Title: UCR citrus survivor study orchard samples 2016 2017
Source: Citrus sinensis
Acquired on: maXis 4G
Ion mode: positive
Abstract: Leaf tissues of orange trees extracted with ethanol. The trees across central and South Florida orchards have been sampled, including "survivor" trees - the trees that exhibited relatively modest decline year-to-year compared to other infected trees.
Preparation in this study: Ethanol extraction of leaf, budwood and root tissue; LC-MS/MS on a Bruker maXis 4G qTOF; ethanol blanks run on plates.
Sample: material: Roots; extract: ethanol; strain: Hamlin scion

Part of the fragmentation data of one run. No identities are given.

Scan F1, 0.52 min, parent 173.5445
# Mass,intensity
85.0252,3.5
128.0243,4.3
131.9978,3.4
133.0137,3.2
150.0160,4.2
153.0300,3.1
158.9937,3.0
162.0368,16.2
171.0421,100.0
172.0440,6.2

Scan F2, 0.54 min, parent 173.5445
# Mass,intensity
115.0050,3.3
128.0234,3.6
137.0264,3.1
148.0393,8.7
161.0117,5.4
162.0356,20.8
171.0409,100.0

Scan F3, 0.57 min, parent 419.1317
# Mass,intensity
85.0285,30.9
97.0268,14.1
127.0386,22.1
145.0489,73.6
185.0116,26.1
203.0230,40.4
221.0347,19.6
234.0575,16.0
245.0340,18.4
263.0442,21.9
286.0812,85.9
323.0619,22.0
341.0752,14.7
409.1021,100.0

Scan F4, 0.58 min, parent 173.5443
# Mass,intensity
119.0162,4.1
124.9901,3.5
132.0055,3.1
150.0137,3.5
162.0355,21.0
171.0404,100.0
172.0406,3.2

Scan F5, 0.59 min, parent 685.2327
# Mass,intensity
85.0288,8.8
127.0386,9.1
145.0464,17.6
185.0116,12.3
203.0242,15.8
263.0423,14.6
286.0832,34.4
323.0651,12.7
365.0754,9.9
409.1007,41.6
419.1337,100.0
420.1294,12.2
571.1521,27.6
572.1588,10.6

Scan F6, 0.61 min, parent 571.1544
# Mass,intensity
203.0224,24.0
221.0312,10.7
237.0249,7.9
245.0358,18.0
263.0457,11.2
289.0896,22.0
305.0580,18.7
307.0551,8.6
323.0594,18.5
341.0737,9.8
365.0749,9.9
409.1035,13.5
438.1015,39.5
571.1544,100.0

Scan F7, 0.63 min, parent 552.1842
# Mass,intensity
127.0367,15.2
185.0492,4.4
203.0504,11.2
267.1102,3.1
268.1142,3.1
284.1341,12.9
289.0887,100.0
290.0886,4.5
526.9980,4.4

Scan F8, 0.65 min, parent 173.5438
# Mass,intensity
105.0193,7.1
119.0220,8.7
127.0330,7.5
128.0247,25.1
133.0165,13.0
137.0233,15.8
148.0404,11.2
150.0168,32.6
157.0382,9.9
161.0111,11.5
162.0366,41.0
163.9643,14.9
164.0174,8.1
171.0405,100.0

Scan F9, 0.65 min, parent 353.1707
# Mass,intensity
128.9837,11.9
148.0765,22.1
160.0755,100.0
177.0045,16.5
185.0152,25.6
188.0115,14.4
203.0239,16.5
221.0326,29.8
222.9677,11.6
263.0057,11.6
310.1332,26.0
322.1320,22.8
332.9759,13.0
341.0799,35.8

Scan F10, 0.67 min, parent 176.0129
# Mass,intensity
97.0050,29.3
111.0501,38.7
125.0067,26.7
132.0381,42.7
133.9249,30.7
140.9652,29.3
152.9473,21.3
155.9748,21.3
156.9552,26.7
157.9596,68.0
158.0045,100.0
158.9660,41.3
160.0728,32.0
162.0366,50.7

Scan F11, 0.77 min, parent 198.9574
# Mass,intensity
84.9554,17.1
125.0018,16.4
134.9408,7.5
135.9427,9.6
138.9500,12.6
156.9698,14.7
158.0605,9.6
168.0349,8.9
174.9729,100.0
176.0095,24.2
176.9825,17.4
181.9764,8.5
184.8235,10.6
188.9709,8.2

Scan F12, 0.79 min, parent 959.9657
# Mass,intensity
247.9349,14.3
319.9322,7.1
321.9236,14.0
462.7997,10.7
508.3203,10.7
677.9677,8.2
779.2197,8.9
824.7673,10.2
853.7322,8.2
921.9340,10.7
922.0048,48.7
957.9456,11.0
957.9846,9.9
959.9694,100.0

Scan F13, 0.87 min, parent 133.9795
# Mass,intensity
115.9701,26.7
125.0004,40.6
133.9787,100.0

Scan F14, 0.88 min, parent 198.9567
# Mass,intensity
74.9279,13.1
105.0683,8.2
134.9426,9.4
156.9598,8.2
174.9731,100.0
175.9697,23.4
176.0139,25.4
176.9735,38.9
180.0439,8.2
180.0798,11.1
180.9442,16.4
192.9799,54.9
194.9774,12.7
198.9580,16.4

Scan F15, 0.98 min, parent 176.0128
# Mass,intensity
84.9582,26.0
88.0444,20.0
88.9517,18.0
95.0848,17.0
106.9619,25.0
106.9953,17.0
116.9326,31.0
130.9642,19.0
147.9457,17.0
148.0080,20.0
157.9610,20.0
158.9296,23.0
164.9787,18.0
176.0137,100.0

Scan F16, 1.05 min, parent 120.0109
# Mass,intensity
78.9837,20.7
87.0059,9.6
90.9485,6.5
96.9958,40.2
108.0373,13.4
120.0099,100.0

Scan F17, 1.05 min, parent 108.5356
# Mass,intensity
87.0054,100.0
90.0069,37.6
95.0081,36.5
99.0354,12.9

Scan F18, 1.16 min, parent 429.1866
# Mass,intensity
121.0645,54.1
122.0665,8.8
138.0910,20.7
145.0483,8.8
250.1063,21.2
267.1333,49.5
268.1345,20.2
327.8353,10.1
346.1979,8.8
354.3460,7.3
399.8210,11.9
407.4261,10.4
427.1016,9.3
429.1910,100.0

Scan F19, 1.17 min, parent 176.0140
# Mass,intensity
97.0058,13.4
125.0046,17.9
133.9258,15.2
152.9987,21.4
156.9587,33.9
158.0027,100.0
168.1550,24.1
168.9767,23.2
176.0105,60.7

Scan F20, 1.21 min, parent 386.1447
# Mass,intensity
85.0276,8.3
93.0725,3.1
105.0202,4.4
121.0649,100.0
122.0682,14.7
127.0378,4.8
138.0893,9.2
249.0552,3.3
345.0229,3.4
386.1434,55.5

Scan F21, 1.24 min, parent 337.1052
# Mass,intensity
127.0248,5.4
143.0501,5.1
145.0496,14.4
146.0565,4.2
147.0414,10.3
237.0522,5.7
250.9415,6.1
257.0271,5.5
267.0791,5.1
279.0368,4.5
310.9513,3.9
331.2022,4.6
333.1889,4.8
337.1057,100.0

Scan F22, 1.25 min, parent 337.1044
# Mass,intensity
121.0290,4.1
147.0428,11.8
155.0259,3.8
157.0872,4.5
176.0747,4.7
178.0490,3.4
212.9669,3.6
236.0830,3.7
259.1032,3.9
290.0177,4.7
294.9170,6.1
296.9073,3.9
311.0097,3.6
337.1048,100.0

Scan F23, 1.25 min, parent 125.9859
# Mass,intensity
84.9405,6.9
84.9607,100.0
102.9701,5.9
116.0414,7.6
120.9592,8.3
120.9971,7.3
123.9543,5.2
123.9918,7.6

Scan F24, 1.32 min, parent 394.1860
# Mass,intensity
128.1030,8.9
133.1015,4.2
136.1157,4.7
144.0359,5.5
146.1181,9.2
147.0445,6.4
173.0299,4.1
248.1208,8.0
248.1505,7.8
290.1461,8.4
308.1696,100.0
309.1425,5.8
309.1754,5.9
392.2434,4.5

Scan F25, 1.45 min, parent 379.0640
# Mass,intensity
117.0947,5.7
119.0474,7.4
147.0422,16.8
148.0440,4.9
189.1275,4.9
222.0300,5.5
233.0285,14.8
247.0029,5.5
282.9933,5.0
302.0828,4.9
331.0388,10.8
360.2435,5.2
367.0540,5.4
379.0670,100.0

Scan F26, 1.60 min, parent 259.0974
# Mass,intensity
147.0452,23.4
188.0412,8.2
188.0728,14.9
189.0504,12.7
201.0572,8.7
202.0936,7.1
205.0456,10.9
216.0396,6.9
226.0491,8.7
227.0768,7.2
229.0487,9.1
234.9514,9.6
252.9543,10.1
259.0984,100.0

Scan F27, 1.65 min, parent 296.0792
# Mass,intensity
110.9739,3.7
112.9910,3.8
163.0386,100.0
164.0407,6.6
200.0333,3.7
201.0055,4.4
219.0181,6.2
237.0246,6.3
255.0485,6.5
264.0561,5.6
273.0624,66.1
282.0701,4.2
285.0736,5.7
291.0358,6.1

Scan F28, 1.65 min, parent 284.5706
# Mass,intensity
107.0849,7.4
116.0715,9.5
163.0380,100.0
164.0418,11.2
203.0245,15.3
219.0184,17.0
237.0283,20.4
242.0525,6.5
255.0502,15.2
264.0591,19.3
264.1334,9.7
273.0577,52.0
275.0512,6.2
276.9729,6.1

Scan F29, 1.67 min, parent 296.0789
# Mass,intensity
105.0326,14.1
112.9926,7.8
163.0383,100.0
164.0427,8.0
203.0221,6.0
219.0175,12.7
255.0307,6.3
264.0578,6.4
273.0638,60.2
274.0630,6.5
279.0156,5.6
285.0769,6.2
291.0184,6.2
291.0404,13.2

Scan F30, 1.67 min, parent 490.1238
# Mass,intensity
163.0379,99.2
179.0341,33.9
185.0165,8.2
193.0469,32.0
207.0638,9.0
273.0833,11.4
325.0895,100.0
326.1035,11.2
331.1015,23.3
341.0800,9.3
355.0955,8.7
435.1284,14.9
471.1493,17.9
490.1245,58.8

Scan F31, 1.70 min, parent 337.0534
# Mass,intensity
127.0315,4.3
177.0293,4.1
186.9460,4.4
205.0423,4.1
207.0216,5.1
216.1001,4.3
236.0067,4.3
249.0995,4.3
283.0539,4.7
311.9131,4.6
314.9293,10.7
316.0885,4.3
318.0797,4.4
337.0525,100.0

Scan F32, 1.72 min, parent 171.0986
# Mass,intensity
97.0053,5.2
125.9898,9.7
130.0063,12.6
130.9796,11.5
132.0013,11.5
133.0409,14.1
148.0181,23.0
150.0133,27.1
153.0905,9.7
155.1085,6.7
171.0999,100.0

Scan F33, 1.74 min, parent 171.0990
# Mass,intensity
97.0083,7.5
120.9928,14.3
124.9737,10.0
127.1310,5.4
129.9955,21.1
143.9978,8.9
148.0168,45.0
149.0226,6.4
150.0191,7.9
167.9527,11.1
171.0993,100.0

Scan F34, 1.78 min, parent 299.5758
# Mass,intensity
97.0315,9.4
129.0578,9.9
142.9990,13.0
168.9624,11.5
178.0224,13.8
192.0406,10.7
193.0524,43.6
210.0724,9.4
237.0281,16.3
264.9947,9.9
279.0639,100.0
280.0585,9.2
288.0695,39.8
297.0598,9.9

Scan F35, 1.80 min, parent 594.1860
# Mass,intensity
147.0411,3.2
175.0394,22.6
207.0654,100.0
208.0693,10.7
310.0625,4.0
315.2428,3.1
328.0915,3.9
337.1028,7.1
351.1037,5.5
369.1247,24.6
439.0876,4.8
447.2504,3.1
576.4142,3.8
592.2210,3.2

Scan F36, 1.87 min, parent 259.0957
# Mass,intensity
149.0600,15.5
150.9988,15.2
177.0567,13.5
189.0526,13.9
205.0504,15.2
217.0501,20.8
229.0486,15.8
234.9437,23.4
236.9498,11.9
243.0641,13.2
244.0700,13.5
246.0794,14.9
252.9557,35.0
259.0991,100.0

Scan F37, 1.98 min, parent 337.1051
# Mass,intensity
81.0690,6.7
147.0438,30.3
147.0782,6.9
178.0533,12.3
180.0548,7.5
215.0288,11.6
230.0648,11.2
266.0280,6.9
276.9180,10.4
294.9195,10.2
312.9252,8.3
314.9024,7.9
317.0555,10.8
337.1061,100.0

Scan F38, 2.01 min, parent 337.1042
# Mass,intensity
97.0277,4.7
159.1187,5.6
161.0574,4.7
177.0576,5.8
179.0352,5.1
255.0092,5.6
257.0415,5.1
261.0478,5.6
295.9177,5.6
312.9287,6.6
313.9286,5.2
316.1039,4.9
327.0792,6.5
337.1061,100.0

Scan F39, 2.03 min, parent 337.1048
# Mass,intensity
200.0267,6.9
203.0322,5.7
207.0655,8.1
218.0884,6.1
234.0417,6.6
243.0777,5.5
278.7879,9.2
279.0497,9.1
285.1122,6.2
287.0682,5.9
295.9198,10.4
296.0543,21.0
297.0594,10.6
337.1040,100.0

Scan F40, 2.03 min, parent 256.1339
# Mass,intensity
131.0476,8.4
145.1005,6.7
176.0739,8.0
180.0760,6.9
209.0876,8.6
217.0321,10.0
219.0901,8.6
224.1105,12.6
226.0902,20.2
230.9263,8.4
234.9514,9.1
246.1261,7.8
252.9488,21.1
256.1354,100.0

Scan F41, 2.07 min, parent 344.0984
# Mass,intensity
79.0536,8.2
134.0595,100.0
135.0643,8.5
151.0783,11.2
173.0136,8.2
177.0091,11.2
189.1134,9.0
234.0579,7.6
241.0325,8.5
263.0065,13.4
278.9529,7.6
323.0357,13.7
334.0878,9.8
337.0877,8.2

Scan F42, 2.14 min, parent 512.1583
# Mass,intensity
175.0368,10.6
187.0386,8.4
201.0524,3.3
229.0863,100.0
230.0913,9.5
251.0674,3.6
391.1389,17.0

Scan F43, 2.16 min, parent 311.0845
# Mass,intensity
98.9748,7.1
112.9890,4.7
137.0587,6.0
151.0385,5.8
193.0493,100.0
194.0498,8.4
219.0154,11.9
237.0273,6.2
279.0685,7.1
288.0679,51.9
289.0727,11.5
291.0349,5.6
300.0788,8.1
309.1171,5.8

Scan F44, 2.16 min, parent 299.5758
# Mass,intensity
81.0352,11.4
193.0506,100.0
194.0559,18.6
222.0802,11.4
234.9852,13.4
235.0197,12.4
237.0250,12.1
250.0661,11.7
255.0383,16.6
275.1204,11.1
279.0990,17.9
288.0716,39.7
288.1064,26.7
297.0726,15.3

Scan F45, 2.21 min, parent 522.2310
# Mass,intensity
121.0277,35.4
121.0632,22.1
138.0915,11.3
149.0966,8.2
149.1311,8.8
191.1408,13.1
209.1550,33.2
223.0964,100.0
224.0988,12.5
227.1655,13.0
295.1844,7.5
367.1347,12.7
507.5005,12.9
522.2364,81.1

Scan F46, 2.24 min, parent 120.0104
# Mass,intensity
88.0240,9.9
96.9912,19.4
120.0115,100.0

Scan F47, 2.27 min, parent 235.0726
# Mass,intensity
85.0278,15.9
110.9746,6.5
127.0328,15.3
143.0287,5.9
171.0503,17.6
175.0341,6.5
186.0654,5.9
186.1052,25.0
187.0387,8.5
203.0698,100.0
214.0810,5.1
229.0838,4.6
230.0946,44.5
235.0731,25.9

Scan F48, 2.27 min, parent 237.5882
# Mass,intensity
127.0317,33.3
128.0359,3.8
129.0300,3.1
147.0457,5.8
163.0363,5.3
175.0397,24.8
186.1058,25.7
187.0376,15.7
201.1635,3.8
203.0695,100.0
204.0744,12.0
213.9299,4.8
230.0959,37.0
235.9501,3.6

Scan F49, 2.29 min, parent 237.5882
# Mass,intensity
91.0535,8.2
127.0320,44.1
155.0876,4.9
176.0507,4.9
185.0950,9.2
186.1046,14.5
187.0398,14.4
193.1535,5.0
203.0699,100.0
204.0683,5.2
207.0434,6.7
230.0948,41.7
231.0972,8.9
235.9662,5.6

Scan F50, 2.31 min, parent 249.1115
# Mass,intensity
98.9784,58.7
144.0587,58.7
146.0540,69.6
158.9963,100.0
159.0785,78.3
167.0312,82.6
170.9554,73.9
171.0420,58.7
184.0917,67.4
188.0602,84.8
204.0618,60.9
208.0533,69.6
231.1357,60.9
247.0565,60.9

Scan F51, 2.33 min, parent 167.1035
# Mass,intensity
84.9595,43.4
101.0205,5.3
123.1174,5.3
125.9825,6.2
138.9931,4.4
143.9704,3.8
143.9954,38.1
144.9632,10.0
151.0097,6.0
152.0244,14.6
153.0232,7.1
162.0011,7.5
165.0341,7.5
167.1037,100.0

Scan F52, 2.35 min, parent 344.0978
# Mass,intensity
106.0646,7.7
132.1057,7.7
134.0596,100.0
135.0635,16.4
159.0303,7.9
161.0555,7.7
163.0697,12.0
165.0998,7.4
187.0797,7.9
207.0776,12.8
222.0512,8.2
241.8533,8.4
293.0365,7.4
344.0930,24.8

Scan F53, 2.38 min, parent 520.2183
# Mass,intensity
121.0633,19.2
147.0438,28.0
152.1054,12.8
175.0327,14.1
178.0508,15.5
207.0640,68.0
216.1025,14.7
219.0700,15.7
285.1383,17.3
351.1079,26.4
453.9836,12.8
507.5020,19.2
518.1474,17.6
520.2219,100.0

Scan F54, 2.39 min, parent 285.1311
# Mass,intensity
132.9818,1.9
165.0514,2.0
183.0686,2.3
199.0212,1.9
202.9996,1.9
214.0583,1.8
214.0771,1.8
220.0202,4.3
226.0533,2.6
243.0468,2.4
264.0796,2.9
283.0488,2.3
283.0719,2.8
285.1309,100.0

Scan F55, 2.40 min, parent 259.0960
# Mass,intensity
134.0594,11.9
160.0743,14.1
176.0667,16.8
188.0697,100.0
189.0525,15.3
200.0696,15.1
217.0458,15.3
229.0509,26.6
230.0525,13.3
235.9398,8.9
242.1155,64.9
252.9529,23.2
254.9556,13.0
259.0983,90.3

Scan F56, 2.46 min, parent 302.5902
# Mass,intensity
85.0265,26.9
97.0284,20.2
105.0324,62.0
189.0066,19.7
201.0060,46.1
219.0167,32.2
224.1088,57.2
225.1094,31.7
237.0235,35.6
279.0420,61.5
290.0565,20.2
298.0763,100.0
299.0768,24.0
301.0625,42.8

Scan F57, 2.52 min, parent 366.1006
# Mass,intensity
127.0370,3.5
131.0469,4.5
175.0379,14.3
187.0366,13.0
202.1043,3.3
203.0705,100.0
204.0740,6.8
207.0612,4.3
223.0962,4.9
227.0685,3.1
245.0771,29.1
246.0881,9.5
320.0981,4.3
366.1017,92.0

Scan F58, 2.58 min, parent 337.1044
# Mass,intensity
143.1153,5.4
161.0155,4.3
161.0951,4.0
177.0533,19.4
193.0753,6.3
213.1313,5.5
242.0367,5.7
252.1069,5.5
262.0692,4.1
292.0157,4.3
294.8960,4.1
307.0612,5.1
334.0923,4.4
337.1053,100.0

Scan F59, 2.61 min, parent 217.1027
# Mass,intensity
91.0496,3.3
103.0535,4.4
106.0648,3.7
121.0645,73.3
122.0682,7.8
123.0696,3.0
134.0594,100.0
135.0636,8.4
217.1026,12.9

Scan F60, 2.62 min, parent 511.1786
# Mass,intensity
187.0366,10.0
188.0711,17.7
202.0889,6.5
223.1021,6.7
242.1153,47.2
245.0816,10.9
260.1233,22.6
407.1346,7.4
425.1393,51.4
426.1464,11.3
493.1308,8.2
508.1805,36.1
509.1839,18.8
511.1774,100.0

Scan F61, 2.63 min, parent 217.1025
# Mass,intensity
91.0547,11.4
100.8735,6.5
103.0570,6.5
106.0655,5.0
116.0641,7.8
117.9940,4.5
121.0639,85.8
134.0594,100.0
135.0622,10.0
161.1319,4.8
182.0175,4.5
191.9439,5.9
204.0524,5.5
217.1049,16.7

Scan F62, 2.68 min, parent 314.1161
# Mass,intensity
105.0313,51.7
124.1184,32.2
145.0270,37.9
149.0572,64.4
185.0375,42.5
209.0935,37.9
214.0979,55.2
259.0650,42.5
260.1042,40.2
287.9392,40.2
294.9299,34.5
304.0989,100.0
305.0793,33.3
307.0600,34.5

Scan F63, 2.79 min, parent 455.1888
# Mass,intensity
145.0286,3.5
203.1001,2.6
215.1187,3.0
330.0873,3.6
367.1375,2.6
369.1529,44.4
370.1148,2.6
370.1538,9.2
370.8825,2.6
391.1525,3.1
400.6709,2.7
453.0999,2.9
453.2232,2.7
455.1901,100.0

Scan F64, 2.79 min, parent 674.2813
# Mass,intensity
121.0649,7.1
138.0890,5.6
185.0948,8.1
195.0800,16.6
203.0539,7.8
213.0915,100.0
214.0908,10.9
358.1407,8.0
359.1398,5.3
375.1456,22.9
376.1519,5.5
495.1950,8.8
496.1970,5.4
674.2842,55.1

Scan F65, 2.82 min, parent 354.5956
# Mass,intensity
153.0196,29.4
161.0121,22.4
208.0703,23.4
237.0174,23.4
266.0704,20.1
293.0469,16.8
300.9929,15.4
303.0878,58.0
304.0954,17.8
313.0758,22.4
325.0748,54.2
334.0825,56.5
343.0808,100.0
351.0668,18.2

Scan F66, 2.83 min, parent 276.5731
# Mass,intensity
119.0490,12.2
124.9918,10.1
143.0016,15.4
147.0443,24.9
161.0117,17.6
175.0384,48.7
179.0215,10.6
203.0219,22.8
207.0651,100.0
221.0335,27.3
222.0462,42.2
231.0495,11.1
256.0599,34.6
265.0657,19.5

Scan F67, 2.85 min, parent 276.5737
# Mass,intensity
124.9896,13.9
143.0016,17.8
147.0444,15.9
161.0126,16.1
175.0390,57.6
176.0441,10.6
179.0237,18.5
203.0210,51.2
207.0643,100.0
208.0667,13.2
221.0338,29.7
222.0455,39.2
256.0601,51.0
265.0644,27.8

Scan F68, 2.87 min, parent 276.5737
# Mass,intensity
98.9752,14.7
147.0460,41.6
161.0105,20.2
175.0389,40.4
179.0256,17.3
185.0142,14.3
203.0203,43.4
203.0718,17.3
207.0653,100.0
213.0414,14.7
221.0324,18.9
222.0439,21.0
231.0475,15.4
256.0581,44.3

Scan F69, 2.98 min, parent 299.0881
# Mass,intensity
156.0413,7.0
207.0625,8.4
227.0588,7.0
230.0518,7.0
234.0688,8.6
239.0303,8.6
243.0691,6.8
248.0905,8.9
259.0720,7.0
266.0147,7.0
275.0776,10.0
276.9456,9.6
297.0635,7.0
299.0881,100.0

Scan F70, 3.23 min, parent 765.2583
# Mass,intensity
421.2036,6.9
439.2181,11.2
457.2323,6.4
465.1946,8.2
483.2043,10.7
501.2165,10.4
581.1774,9.7
589.2142,7.3
675.2430,7.1
701.2167,100.0
702.2194,27.6
703.2123,7.4
719.2208,13.3
762.2818,11.4

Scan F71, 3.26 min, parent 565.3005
# Mass,intensity
199.1475,16.3
207.0656,100.0
217.1228,15.6
263.1833,14.5
318.1763,16.3
337.1095,26.1
381.2396,17.4
383.2562,15.9
427.2451,23.2
503.2313,21.7
504.2259,24.3
505.2896,17.4
533.6595,14.9
563.0934,14.9

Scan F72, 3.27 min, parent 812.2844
# Mass,intensity
208.0781,10.5
225.0954,12.4
272.9988,13.1
509.2552,16.4
589.2646,13.1
607.2273,11.9
747.2486,10.3
765.2995,10.3
789.2664,100.0
790.2736,18.5
807.2169,12.4
807.2880,41.8
808.2906,24.1
812.2842,11.5

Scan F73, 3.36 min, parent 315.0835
# Mass,intensity
85.0263,9.1
105.0321,10.5
149.0589,51.3
187.0431,11.6
193.0860,9.4
208.0809,8.8
224.1232,11.6
260.0994,9.6
281.0544,8.8
283.0686,14.2
288.0599,10.2
290.1194,15.3
303.1438,9.1
315.0815,100.0

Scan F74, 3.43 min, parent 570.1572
# Mass,intensity
76.0196,16.1
130.0503,36.3
147.0436,46.5
175.0340,17.5
177.0332,45.4
180.0442,18.6
226.0523,32.7
275.0523,55.5
329.0581,18.6
404.0947,94.4
405.1013,40.3
406.0928,16.6
552.1450,100.0
553.1584,34.1

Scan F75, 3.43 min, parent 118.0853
# Mass,intensity
96.9947,12.3
118.0877,100.0

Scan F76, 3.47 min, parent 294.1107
# Mass,intensity
172.0838,18.7
175.0366,18.7
189.0499,40.6
202.0869,20.1
204.0302,17.3
252.0716,15.0
263.8103,24.3
264.0569,27.1
269.0845,12.6
273.0648,31.3
275.1492,17.3
289.0762,14.0
292.1517,15.9
294.1082,100.0

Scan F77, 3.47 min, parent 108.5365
# Mass,intensity
86.8320,9.7
90.9441,11.4
96.0181,18.2
98.4318,19.9
98.5122,100.0
106.4986,17.8

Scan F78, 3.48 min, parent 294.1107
# Mass,intensity
145.1091,12.0
164.9584,12.7
165.0364,12.0
172.0803,13.5
191.0230,13.1
219.0151,13.1
239.9361,13.1
251.0742,27.1
262.0685,12.7
264.0531,22.3
274.1513,14.3
282.0721,12.4
283.0566,15.9
294.1070,100.0

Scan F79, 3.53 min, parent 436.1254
# Mass,intensity
118.0796,7.8
135.0425,9.7
190.0857,11.7
207.0681,8.4
212.0659,7.4
231.0548,8.0
245.0837,6.6
259.0416,7.4
274.0723,100.0
275.0760,16.9
336.1147,7.0
397.1118,6.8
415.1753,10.1
436.1281,51.4

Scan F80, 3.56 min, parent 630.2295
# Mass,intensity
212.0671,100.0
213.0716,14.4
230.0776,21.2
441.1501,21.5
442.1553,6.2
471.2221,6.2
627.2844,5.8

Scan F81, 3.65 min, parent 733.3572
# Mass,intensity
169.1338,19.4
197.1297,17.7
207.0676,13.3
376.6677,51.1
377.1665,43.7
664.3413,44.3
665.3359,17.5
692.3359,100.0
693.3461,31.2
694.3439,14.3
708.3682,20.9
714.3752,65.4
715.3839,15.8
733.3599,21.5

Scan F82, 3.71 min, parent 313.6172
# Mass,intensity
98.9783,30.0
131.0482,20.2
149.0604,100.0
160.0755,17.5
202.0739,30.5
216.0905,39.0
224.1199,16.6
229.0914,17.0
235.0877,20.6
241.1021,25.1
243.1031,20.2
282.0518,17.0
291.0797,16.2
311.0458,32.8

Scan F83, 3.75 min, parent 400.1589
# Mass,intensity
105.0695,9.8
134.0599,100.0
159.0271,13.6
182.0570,10.5
189.0330,9.8
206.0745,9.5
227.1415,9.5
227.1804,11.2
266.1423,13.6
279.0649,15.9
296.1155,30.2
369.0985,12.5
381.2048,15.9
400.1578,24.7

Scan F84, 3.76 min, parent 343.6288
# Mass,intensity
98.9738,31.1
116.9866,49.1
134.9937,26.7
201.0619,36.6
216.1050,46.1
225.1128,32.6
229.0992,55.3
238.0957,41.7
250.1018,34.8
259.1064,100.0
263.0951,38.1
268.1154,41.0
271.1179,39.6
272.1039,33.7

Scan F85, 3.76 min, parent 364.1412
# Mass,intensity
98.9747,41.9
116.9859,46.8
220.0932,42.2
229.0958,73.0
238.1048,41.4
250.1028,66.8
259.1120,76.6
263.0939,100.0
271.1094,56.1
272.1000,89.5
280.1192,43.4
281.1048,77.9
293.1064,51.4
302.1092,46.8

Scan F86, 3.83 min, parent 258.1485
# Mass,intensity
156.0776,6.2
174.0562,22.9
183.0668,31.8
184.0717,47.0
185.0791,7.9
197.0850,7.4
211.0958,12.0
226.1230,100.0
227.1273,17.6
229.0467,8.0
234.9519,6.5
252.9507,6.1
254.9531,6.7
258.1472,89.1

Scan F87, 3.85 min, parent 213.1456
# Mass,intensity
84.9602,11.4
133.9834,10.7
142.9807,14.6
143.9958,17.4
150.0589,6.7
151.0961,5.3
161.0350,6.3
178.0345,7.4
187.0426,8.1
190.0025,4.2
195.0216,6.7
195.1209,10.7
200.1031,5.8
213.1463,100.0

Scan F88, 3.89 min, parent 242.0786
# Mass,intensity
133.0642,5.5
168.0803,6.3
175.0403,5.9
175.9877,6.4
187.0376,19.9
188.0472,9.3
189.0535,11.3
201.0559,9.5
203.0480,8.8
203.0701,44.7
218.0727,6.4
227.0685,20.4
230.0576,17.0
242.0805,100.0

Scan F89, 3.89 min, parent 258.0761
# Mass,intensity
183.0715,6.3
184.0728,12.0
213.0915,7.7
215.0586,18.1
216.0647,6.0
216.9428,10.0
219.0572,9.0
229.0493,17.1
233.0001,6.0
234.9504,17.3
243.0550,25.5
243.1024,6.2
252.9478,6.2
258.0761,100.0

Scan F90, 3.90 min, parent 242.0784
# Mass,intensity
131.0495,22.1
136.1432,11.2
175.0053,12.3
175.0414,30.4
183.0763,10.1
185.0617,12.0
187.0744,10.1
189.0567,25.4
197.0603,16.7
201.0557,21.4
203.0667,24.3
213.0727,10.5
230.0578,14.1
242.0809,100.0

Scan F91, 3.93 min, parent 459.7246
# Mass,intensity
145.0528,4.0
183.1156,2.4
279.0222,2.6
292.1403,3.3
293.1307,2.6
328.7135,3.1
353.6662,2.6
355.6632,3.5
357.1296,2.4
361.1697,4.4
362.1760,2.7
412.2386,3.0
445.7242,7.3
459.7230,100.0
